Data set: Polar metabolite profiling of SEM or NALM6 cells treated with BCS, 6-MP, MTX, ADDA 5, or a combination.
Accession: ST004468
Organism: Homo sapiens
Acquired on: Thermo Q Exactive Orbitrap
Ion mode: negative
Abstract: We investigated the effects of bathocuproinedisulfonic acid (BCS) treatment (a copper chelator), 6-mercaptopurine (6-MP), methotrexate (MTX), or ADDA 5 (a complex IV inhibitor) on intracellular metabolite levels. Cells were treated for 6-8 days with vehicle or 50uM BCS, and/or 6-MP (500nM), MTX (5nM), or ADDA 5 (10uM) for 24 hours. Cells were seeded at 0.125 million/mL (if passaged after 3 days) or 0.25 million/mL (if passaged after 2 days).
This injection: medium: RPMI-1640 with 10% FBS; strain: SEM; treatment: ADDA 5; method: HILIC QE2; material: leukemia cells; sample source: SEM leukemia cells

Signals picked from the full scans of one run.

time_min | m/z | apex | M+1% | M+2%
8.68 | 401.066 | 6.5e5 | 39 | -
8.68 | 202.037 | 5.9e5 | - | -
8.68 | 135.946 | 5.7e5 | - | -
8.68 | 144.991 | 4.2e5 | - | -
8.68 | 297.023 | 2.5e5 | - | -
8.68 | 86.001 | 2.5e5 | - | -
8.68 | 140.984 | 2.3e5 | - | -
8.68 | 533.974 | 2.2e5 | - | -
8.68 | 124.990 | 2.0e5 | - | -
8.71 | 215.033 | 6.2e5 | - | -
8.71 | 393.038 | 5.3e5 | - | -
8.71 | 98.967 | 5.2e5 | - | -
8.71 | 183.008 | 4.3e5 | - | -
8.71 | 245.039 | 3.4e5 | - | -
8.71 | 371.046 | 3.2e5 | - | -
8.71 | 506.981 | 3.2e5 | 26 | -
8.71 | 487.095 | 2.5e5 | - | -
8.71 | 324.066 | 2.3e5 | - | -
8.71 | 400.069 | 2.2e5 | - | -
8.71 | 429.079 | 2.0e5 | - | -
8.71 | 405.029 | 2.0e5 | 11 | -
8.73 | 145.063 | 1.8e6 | - | -
8.73 | 145.004 | 7.5e5 | - | -
8.73 | 118.052 | 7.3e5 | - | -
8.73 | 308.099 | 5.9e5 | 7 | -
8.73 | 145.029 | 5.7e5 | - | -
8.73 | 216.994 | 4.6e5 | - | -
8.73 | 193.025 | 3.9e5 | - | -
8.73 | 393.079 | 3.7e5 | 33 | -
8.73 | 145.001 | 3.2e5 | - | -
8.73 | 515.089 | 2.5e5 | 25 | -
8.73 | 423.059 | 2.0e5 | - | -
8.75 | 231.052 | 9.7e5 | - | -
8.76 | 323.062 | 1.4e6 | - | -
8.76 | 96.970 | 9.2e5 | - | -
8.76 | 423.090 | 6.7e5 | 27 | -
8.76 | 484.019 | 3.8e5 | - | -
8.76 | 395.084 | 2.4e5 | - | -
8.76 | 74.025 | 2.2e5 | - | -
8.76 | 210.984 | 2.1e5 | - | -
8.76 | 395.064 | 2.0e5 | - | -
8.78 | 226.997 | 2.4e6 | 9 | 35
8.78 | 364.058 | 1.8e6 | - | -
8.78 | 291.083 | 9.1e5 | - | -
8.78 | 141.032 | 2.7e6 | - | -
8.78 | 123.021 | 4.3e5 | - | -
8.78 | 123.063 | 4.0e5 | - | -
8.78 | 292.074 | 4.0e5 | 15 | 38
8.78 | 281.052 | 3.3e5 | - | -
8.78 | 237.062 | 3.0e5 | - | -
8.81 | 103.004 | 3.5e6 | - | -
8.81 | 114.021 | 2.6e5 | - | -
8.81 | 127.042 | 2.1e5 | - | -
8.83 | 242.080 | 1.1e6 | - | -
8.83 | 130.052 | 1.7e6 | - | -
8.83 | 311.062 | 1.7e6 | - | -
8.83 | 125.026 | 1.6e6 | - | -
8.83 | 305.052 | 1.3e6 | 19 | -
8.83 | 291.036 | 1.1e6 | - | -
8.83 | 155.036 | 8.5e5 | - | -
8.83 | 439.149 | 7.5e5 | 20 | -
8.83 | 143.036 | 7.4e5 | - | -
8.83 | 375.086 | 6.1e5 | - | -
8.83 | 234.062 | 5.9e5 | - | -
8.83 | 357.068 | 3.7e5 | - | -
8.83 | 562.954 | 3.3e5 | - | -
8.83 | 295.067 | 3.3e5 | - | -
8.83 | 578.949 | 2.7e5 | - | -
8.83 | 226.013 | 2.6e5 | - | -
8.83 | 432.061 | 2.5e5 | 17 | -
8.83 | 186.042 | 2.4e5 | - | -
8.83 | 139.986 | 2.3e5 | - | -
8.83 | 223.000 | 2.1e5 | - | -
8.83 | 183.042 | 2.1e5 | - | -
8.85 | 233.067 | 7.6e5 | 14 | -
8.85 | 391.089 | 4.4e5 | - | -
8.86 | 161.010 | 3.5e6 | - | -
8.86 | 337.059 | 2.3e6 | 12 | -
8.86 | 171.008 | 1.3e6 | - | -
8.86 | 75.009 | 1.2e6 | - | -
8.86 | 215.057 | 9.1e5 | - | -
8.86 | 198.991 | 8.8e5 | - | -
8.86 | 369.085 | 8.6e5 | 15 | -
8.86 | 308.068 | 8.5e5 | - | -
8.86 | 80.965 | 7.6e5 | - | -
8.86 | 256.096 | 6.3e5 | - | -
8.86 | 179.021 | 5.5e5 | - | -
8.86 | 197.023 | 3.9e5 | - | -
8.86 | 422.144 | 3.4e5 | 20 | -
8.86 | 187.023 | 3.4e5 | - | -
8.86 | 248.078 | 2.8e5 | - | -
8.86 | 352.058 | 2.7e5 | - | -
8.86 | 155.001 | 2.7e5 | - | -
8.86 | 307.031 | 2.6e5 | - | -
8.86 | 173.046 | 2.4e5 | - | -
8.86 | 211.002 | 2.4e5 | - | -
8.86 | 303.084 | 2.3e5 | - | -
8.86 | 349.998 | 2.0e5 | - | -
8.86 | 81.046 | 2.0e5 | - | -
8.88 | 353.054 | 1.2e6 | 18 | -
